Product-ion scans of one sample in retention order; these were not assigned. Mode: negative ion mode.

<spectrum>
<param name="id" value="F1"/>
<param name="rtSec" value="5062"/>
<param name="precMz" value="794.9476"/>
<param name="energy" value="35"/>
<x>731.0003 748.5547 464.1893 776.7902 538.4482 751.0677</x>
<height>100 35 6 5 5 5</height>
</spectrum>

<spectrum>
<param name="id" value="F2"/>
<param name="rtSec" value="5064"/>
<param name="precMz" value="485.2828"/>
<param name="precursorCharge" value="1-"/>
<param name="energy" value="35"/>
<x>469.2657 470.2868 280.1792 421.3429 429.3354 428.3055 422.3513 471.3934 427.3369 430.2814 455.4518 386.2456 413.3224 281.2410</x>
<height>100 69 51 42 35 26 14 13 8 7 7 5 5 5</height>
</spectrum>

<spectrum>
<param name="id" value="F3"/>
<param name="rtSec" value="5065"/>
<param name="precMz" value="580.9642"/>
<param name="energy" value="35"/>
<x>381.2169 563.1320 281.0496 331.1830 519.3173 535.3432 537.6006 534.6556 333.3667 522.3779 521.4268 442.1052 477.2642 563.7895</x>
<height>100 80 69 63 60 59 53 39 38 36 33 30 30 27</height>
</spectrum>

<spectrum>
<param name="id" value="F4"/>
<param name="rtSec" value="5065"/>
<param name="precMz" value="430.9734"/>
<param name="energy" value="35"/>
<x>413.2407 412.2693 281.0376 385.2874 373.0714 400.4826 387.4450 368.3173 372.3485 345.0914 169.1646 348.3163 316.7816 217.1358</x>
<height>100 52 37 19 16 14 14 14 13 13 12 12 10 9</height>
</spectrum>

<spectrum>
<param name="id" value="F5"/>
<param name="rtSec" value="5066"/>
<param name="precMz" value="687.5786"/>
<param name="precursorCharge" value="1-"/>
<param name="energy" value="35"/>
<x>641.4223 642.0339 669.1754 637.5452 651.4567 404.9464 671.0941 643.4616 603.2610 579.0322 677.2474 433.0897 607.3467 683.9534</x>
<height>100 54 29 10 7 7 7 6 6 6 6 5 5 5</height>
</spectrum>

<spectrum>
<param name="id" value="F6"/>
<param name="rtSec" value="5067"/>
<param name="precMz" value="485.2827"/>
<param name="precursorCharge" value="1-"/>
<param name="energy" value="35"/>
<x>469.2784 470.3674 280.1666 421.3387 429.2898 428.2905 430.3529 471.4569 422.5032 413.3347 467.5659 455.3587 427.2427 372.3355</x>
<height>100 82 62 51 35 26 14 13 12 11 9 9 8 4</height>
</spectrum>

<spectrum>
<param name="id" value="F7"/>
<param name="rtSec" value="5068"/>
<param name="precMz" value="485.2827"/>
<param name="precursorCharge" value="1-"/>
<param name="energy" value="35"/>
<x>470.2858 422.3842 429.3484 471.3977 430.2910 280.2340 469.1036 281.1212 414.3248 428.1994 423.4404 282.2230 456.3807 387.2498</x>
<height>100 45 33 24 21 18 16 11 10 9 7 4 4 3</height>
</spectrum>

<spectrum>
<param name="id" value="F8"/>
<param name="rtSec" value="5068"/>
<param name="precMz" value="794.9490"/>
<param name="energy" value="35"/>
<x>730.9473 748.5428 774.9482 751.0165 538.3005 776.6323 537.4482</x>
<height>100 37 22 6 5 5 3</height>
</spectrum>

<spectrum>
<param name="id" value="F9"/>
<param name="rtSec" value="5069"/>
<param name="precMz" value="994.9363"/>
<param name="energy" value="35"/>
<x>930.9351 948.1787 946.8365 985.4384 597.2045 992.5918 974.9946</x>
<height>100 7 6 5 3 3 3</height>
</spectrum>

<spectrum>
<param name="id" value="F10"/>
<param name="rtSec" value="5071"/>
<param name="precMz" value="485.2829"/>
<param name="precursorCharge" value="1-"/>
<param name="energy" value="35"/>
<x>469.2889 470.3892 280.1530 421.3505 429.2969 428.2899 471.3275 413.3211 422.5065 467.3617 430.3641 455.2367 281.1383 386.3069</x>
<height>100 60 38 36 30 21 12 9 9 8 7 6 6 4</height>
</spectrum>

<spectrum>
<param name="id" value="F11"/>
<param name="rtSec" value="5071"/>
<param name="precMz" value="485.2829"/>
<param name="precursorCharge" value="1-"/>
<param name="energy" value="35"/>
<x>470.2919 471.4185 429.2137 469.2191 422.1922 280.1703 430.2783 281.1374 423.4359 467.2216 468.2569 373.3029 372.1674 428.1747</x>
<height>100 57 40 37 36 25 22 18 15 9 8 6 6 5</height>
</spectrum>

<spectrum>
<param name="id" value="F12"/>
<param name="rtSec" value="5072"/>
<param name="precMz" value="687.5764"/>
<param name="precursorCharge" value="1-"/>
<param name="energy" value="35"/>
<x>641.7631 651.1970 669.0658 613.5368 643.2054 626.7178 625.4468 371.2548 671.4894 606.7930 523.0423 281.2186 667.0621 602.7238</x>
<height>100 18 16 15 13 11 10 9 9 7 7 7 7 7</height>
</spectrum>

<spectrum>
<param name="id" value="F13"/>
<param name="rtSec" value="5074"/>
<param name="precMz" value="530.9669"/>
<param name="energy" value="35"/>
<x>331.1031 513.3626 512.2930 281.0698 500.0925 434.2907 413.0074 219.1297 510.9270 260.8666 495.4738 356.9381 359.3515 381.1472</x>
<height>100 82 79 55 43 30 26 26 26 25 23 22 21 20</height>
</spectrum>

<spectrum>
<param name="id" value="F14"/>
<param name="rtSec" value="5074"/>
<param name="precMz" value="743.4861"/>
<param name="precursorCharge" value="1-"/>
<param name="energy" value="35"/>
<x>680.9875 508.3060 509.4960 507.3862 725.0433 699.2798 704.8249</x>
<height>100 27 18 12 4 4 3</height>
</spectrum>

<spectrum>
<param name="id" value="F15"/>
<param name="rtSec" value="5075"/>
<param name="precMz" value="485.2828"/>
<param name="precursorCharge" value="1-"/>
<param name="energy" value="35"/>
<x>470.3716 471.4292 422.4634 281.2320 280.2118 428.8835 469.6861 430.3878 467.8893 472.3194 456.4440 440.1737 429.5196 421.4776</x>
<height>100 53 46 32 32 32 31 26 24 19 17 15 15 10</height>
</spectrum>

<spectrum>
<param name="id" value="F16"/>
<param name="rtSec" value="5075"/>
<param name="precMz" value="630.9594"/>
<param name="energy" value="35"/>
<x>612.6344 610.9804 281.1440 584.1111 585.1645 571.4233 331.2733 586.3962 500.9767 475.6797 563.0853 268.8565 431.0814 613.4772</x>
<height>100 81 77 70 68 62 55 55 41 38 33 30 29 26</height>
</spectrum>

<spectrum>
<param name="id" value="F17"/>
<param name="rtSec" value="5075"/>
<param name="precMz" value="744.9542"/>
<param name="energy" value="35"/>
<x>508.3763 507.3192 681.0222 279.3082 280.2784 509.3475 488.4730 414.0906</x>
<height>100 71 44 13 12 9 4 3</height>
</spectrum>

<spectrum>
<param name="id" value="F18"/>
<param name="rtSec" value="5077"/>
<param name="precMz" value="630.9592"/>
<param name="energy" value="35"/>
<x>584.3018 281.0355 621.8157 613.1212 612.3580 380.9954 331.0035 585.3602 590.8923 431.1520 541.2115 453.0686 571.5120 499.3607</x>
<height>100 48 45 43 42 40 39 39 36 34 28 28 26 24</height>
</spectrum>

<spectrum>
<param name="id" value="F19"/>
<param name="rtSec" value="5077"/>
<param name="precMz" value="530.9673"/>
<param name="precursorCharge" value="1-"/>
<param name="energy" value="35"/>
<x>331.0846 512.5358 513.2409 494.2150 471.3004 281.0400 495.1555 445.4767 463.2217 488.0756 169.1951 472.4963 473.3347 507.3406</x>
<height>100 78 40 38 27 25 24 23 22 19 18 18 17 17</height>
</spectrum>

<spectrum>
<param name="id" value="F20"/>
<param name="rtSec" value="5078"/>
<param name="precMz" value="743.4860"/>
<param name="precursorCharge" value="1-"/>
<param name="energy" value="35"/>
<x>681.0173 508.2158 509.3643 507.3004 415.4949 698.7869 277.2603 725.0065 727.0557 255.1769 280.7376</x>
<height>100 35 22 15 5 4 4 4 3 3 3</height>
</spectrum>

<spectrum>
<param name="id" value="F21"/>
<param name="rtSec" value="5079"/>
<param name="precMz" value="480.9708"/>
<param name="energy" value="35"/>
<x>463.4891 281.0812 437.3510 245.1534 381.3357 462.3739 436.3734 219.0351 419.2560 330.9383 282.0994 169.0669 375.1450 349.0989</x>
<height>100 87 65 49 45 45 44 37 31 29 21 20 18 16</height>
</spectrum>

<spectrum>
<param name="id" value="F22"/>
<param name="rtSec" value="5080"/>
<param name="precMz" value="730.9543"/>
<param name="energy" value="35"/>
<x>713.3603 398.0403 686.9930 607.5340 712.3552 710.9909 331.2087 626.0420 685.6129 579.5019 531.1716 241.1312 431.0332 281.1451</x>
<height>100 97 87 75 65 64 61 59 57 51 49 49 48 48</height>
</spectrum>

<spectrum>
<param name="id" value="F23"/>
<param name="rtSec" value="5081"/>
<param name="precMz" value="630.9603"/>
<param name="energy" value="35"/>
<x>584.4575 331.0975 612.7921 280.9605 381.1646 481.0382 613.5079 586.5891 571.8818 610.9224 331.9573 542.4568 400.4223 562.4292</x>
<height>100 63 43 36 33 29 28 27 27 25 17 17 16 16</height>
</spectrum>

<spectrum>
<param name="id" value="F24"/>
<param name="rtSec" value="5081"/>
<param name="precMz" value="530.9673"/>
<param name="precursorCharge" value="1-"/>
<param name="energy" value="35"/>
<x>484.5375 281.0664 434.2679 331.0933 512.3193 486.9466 503.3941 269.0480 453.8634 469.4487 494.3517 470.3936 513.5168 255.2095</x>
<height>100 73 72 46 42 32 29 28 26 19 19 17 16 15</height>
</spectrum>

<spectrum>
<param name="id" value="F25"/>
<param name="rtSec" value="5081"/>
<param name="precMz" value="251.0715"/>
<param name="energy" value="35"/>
<x>222.9748 219.9771 207.8761 205.2563 148.9946 107.1050 189.1744 222.0901 195.0981 208.9075 179.1374 211.0045</x>
<height>100 73 43 26 26 20 19 14 13 13 13 11</height>
</spectrum>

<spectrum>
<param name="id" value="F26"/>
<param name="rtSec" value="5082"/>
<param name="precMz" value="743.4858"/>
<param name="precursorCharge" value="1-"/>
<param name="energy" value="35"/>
<x>681.0186 508.4149 509.3641 507.3510 725.0607 727.6780 279.3177 613.0516 280.2267 255.3165 281.2177 256.2024 701.8456</x>
<height>100 33 31 21 7 6 5 5 4 4 3 3 3</height>
</spectrum>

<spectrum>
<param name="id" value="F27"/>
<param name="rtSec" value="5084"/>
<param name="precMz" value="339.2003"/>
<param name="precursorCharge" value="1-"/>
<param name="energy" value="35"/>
<x>182.9415 321.3240 295.2151 184.0327 323.2090 197.1501 170.0672 275.2331 277.2151 268.7860 239.0687 225.9738 281.0732 225.1731</x>
<height>100 54 26 11 10 8 8 7 5 4 3 3 3 3</height>
</spectrum>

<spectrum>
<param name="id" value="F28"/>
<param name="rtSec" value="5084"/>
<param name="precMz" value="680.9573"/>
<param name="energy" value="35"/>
<x>662.4207 663.4717 331.0927 281.1083 430.9947 255.2516 481.0072 644.7886 635.8643 621.8714 275.2667 358.3627 407.2106 531.2436</x>
<height>100 62 55 48 39 38 35 30 29 27 21 20 20 19</height>
</spectrum>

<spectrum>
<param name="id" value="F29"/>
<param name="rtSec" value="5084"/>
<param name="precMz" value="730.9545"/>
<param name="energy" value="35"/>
<x>381.1633 668.7446 269.0507 713.5689 712.5296 684.4933 458.2349 352.9735 710.9672 279.2707 463.5031 667.0821 625.5164 218.8917</x>
<height>100 88 86 85 85 82 68 55 55 53 53 51 51 49</height>
</spectrum>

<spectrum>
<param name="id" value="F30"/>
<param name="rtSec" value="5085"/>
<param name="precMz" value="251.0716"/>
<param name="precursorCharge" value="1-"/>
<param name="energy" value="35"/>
<x>207.0724 209.2625 232.8892 223.0332 231.1400 235.2555 79.9808 224.1910 220.0639 186.0623 182.9319 189.2013 181.0673 164.8719</x>
<height>100 47 46 40 32 25 21 15 13 10 7 6 5 5</height>
</spectrum>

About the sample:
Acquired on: LTQ-FT (Thermo Fisher Scientific)
This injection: a blank or control run
Data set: LC-MS analysis of parsley
Accession: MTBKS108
